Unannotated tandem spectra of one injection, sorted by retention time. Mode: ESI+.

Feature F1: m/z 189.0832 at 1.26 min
(115.053,17) (117.058,13) (118.066,19) (141.055,7) (142.064,12) (143.072,19) (144.080,29) (146.060,100) (147.061,8) (170.060,7)

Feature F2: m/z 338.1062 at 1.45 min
(127.086,17) (148.068,18) (169.121,17) (184.112,22) (206.095,25) (242.998,20) (322.104,13) (336.134,19) (338.109,100)

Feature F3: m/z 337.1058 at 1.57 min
(129.102,6) (166.084,6) (176.031,6) (181.083,28) (192.060,8) (248.897,6) (278.239,8) (295.902,6) (321.117,6) (337.104,100)

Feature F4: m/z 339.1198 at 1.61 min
(136.073,11) (144.063,10) (157.097,10) (163.084,11) (179.073,9) (184.104,9) (201.139,9) (223.116,9) (337.105,100) (339.116,29)

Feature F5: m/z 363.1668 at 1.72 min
(105.032,27) (231.095,69) (283.128,44) (343.206,37) (363.163,100)

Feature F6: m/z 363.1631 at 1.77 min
(100.987,19) (106.033,18) (163.074,19) (183.094,17) (192.068,19) (214.129,17) (271.069,22) (302.940,18) (361.117,19) (363.165,100)

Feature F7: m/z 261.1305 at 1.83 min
(126.055,5) (130.066,10) (143.075,5) (170.057,7) (188.071,13) (189.167,5) (205.099,11) (221.086,5) (241.148,6) (261.130,100)

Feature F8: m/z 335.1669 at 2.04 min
(136.077,36) (141.100,39) (150.068,64) (151.093,41) (153.074,41) (171.094,36) (209.106,36) (217.090,39) (247.137,39) (335.171,100)

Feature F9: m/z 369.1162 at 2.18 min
(158.081,8) (171.102,9) (201.122,9) (225.074,7) (296.130,8) (359.833,7) (361.657,9) (366.143,11) (367.143,8) (369.113,100)

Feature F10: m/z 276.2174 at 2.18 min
(110.071,4) (112.007,5) (112.115,5) (118.084,5) (188.134,4) (232.187,5) (244.052,5) (250.058,5) (259.064,4) (276.217,100)

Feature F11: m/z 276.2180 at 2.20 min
(118.089,3) (120.097,5) (140.112,3) (185.079,5) (202.086,3) (232.189,3) (233.075,3) (235.973,3) (274.181,3) (276.216,100)

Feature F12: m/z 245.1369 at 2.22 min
(125.097,4) (129.067,11) (132.101,24) (153.088,3) (197.128,57) (198.128,10) (199.137,6) (209.074,4) (243.138,5) (245.136,100)

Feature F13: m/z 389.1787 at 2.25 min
(120.081,8) (134.987,5) (155.973,6) (184.007,5) (187.108,5) (230.107,6) (258.035,7) (351.126,6) (370.238,5) (389.178,100)

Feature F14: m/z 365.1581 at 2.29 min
(174.087,23) (187.072,26) (195.053,23) (224.117,19) (231.108,19) (237.129,22) (324.066,21) (325.140,20) (326.019,22) (363.158,100)

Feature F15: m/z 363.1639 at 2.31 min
(94.069,6) (118.065,6) (163.076,17) (164.076,14) (208.049,7) (242.115,7) (267.148,7) (303.083,7) (336.856,7) (363.162,100)

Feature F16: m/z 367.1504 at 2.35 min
(120.087,8) (121.039,12) (139.054,17) (245.094,13) (287.174,8) (305.141,10) (323.152,9) (361.120,8) (365.135,100) (367.148,34)

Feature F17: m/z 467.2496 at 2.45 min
(120.081,92) (154.049,100) (155.068,92) (165.052,84) (177.112,100) (187.075,80) (224.126,88) (374.138,92) (375.215,84) (422.170,84)

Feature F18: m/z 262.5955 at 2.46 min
(120.081,21) (159.076,25) (175.076,63) (177.051,20) (193.080,20) (247.135,30) (251.084,100) (252.084,41) (258.095,23) (260.212,20)

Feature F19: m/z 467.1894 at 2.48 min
(124.083,7) (124.999,7) (127.986,8) (194.104,7) (194.126,7) (218.989,9) (261.161,8) (281.144,8) (378.094,10) (467.187,100)

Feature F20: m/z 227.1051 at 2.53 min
(123.119,11) (129.050,10) (155.100,11) (161.916,10) (184.080,12) (206.066,12) (211.097,12) (218.098,10) (225.112,28) (227.104,100)

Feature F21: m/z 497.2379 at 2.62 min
(151.095,9) (199.094,7) (261.138,7) (267.153,7) (305.158,12) (401.140,6) (494.286,6) (494.888,5) (495.229,5) (497.235,100)

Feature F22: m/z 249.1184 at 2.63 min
(139.053,11) (143.105,8) (145.019,18) (147.056,7) (161.065,7) (163.025,10) (189.049,12) (233.066,15) (240.068,7) (249.116,100)

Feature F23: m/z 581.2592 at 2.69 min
(181.047,6) (214.924,5) (219.127,6) (267.150,5) (365.136,18) (366.139,6) (417.145,6) (447.011,5) (464.751,5) (581.258,100)

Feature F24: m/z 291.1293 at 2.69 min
(145.016,8) (154.087,8) (160.060,10) (163.028,8) (193.041,8) (208.101,9) (269.109,13) (273.177,8) (283.147,22) (291.128,100)

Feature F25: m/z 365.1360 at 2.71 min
(115.051,5) (148.095,8) (167.069,10) (173.129,6) (191.066,11) (213.135,6) (267.262,6) (317.113,7) (343.360,6) (365.135,100)

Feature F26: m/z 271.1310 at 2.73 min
(139.049,7) (189.042,6) (205.090,7) (229.061,6) (233.069,6) (244.155,5) (249.071,4) (251.078,5) (251.167,5) (271.129,100)

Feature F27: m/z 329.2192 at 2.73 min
(109.068,6) (141.114,6) (149.062,17) (156.105,6) (183.096,6) (211.088,6) (311.206,7) (327.115,6) (327.215,8) (329.217,100)

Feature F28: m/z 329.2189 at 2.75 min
(149.058,24) (158.098,9) (163.112,9) (176.126,8) (193.097,8) (216.031,8) (217.887,9) (267.217,8) (327.078,11) (329.217,100)

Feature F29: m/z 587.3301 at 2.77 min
(133.085,25) (155.070,12) (177.113,15) (199.097,7) (261.130,11) (305.159,18) (349.185,16) (481.266,6) (499.278,10) (587.326,100)

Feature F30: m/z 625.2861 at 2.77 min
(101.061,6) (197.081,22) (209.078,7) (331.119,8) (367.218,9) (514.739,8) (518.929,6) (537.047,7) (623.246,7) (625.285,100)

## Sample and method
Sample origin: Homo sapiens
Acquired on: maXis
Material: skin swab
Data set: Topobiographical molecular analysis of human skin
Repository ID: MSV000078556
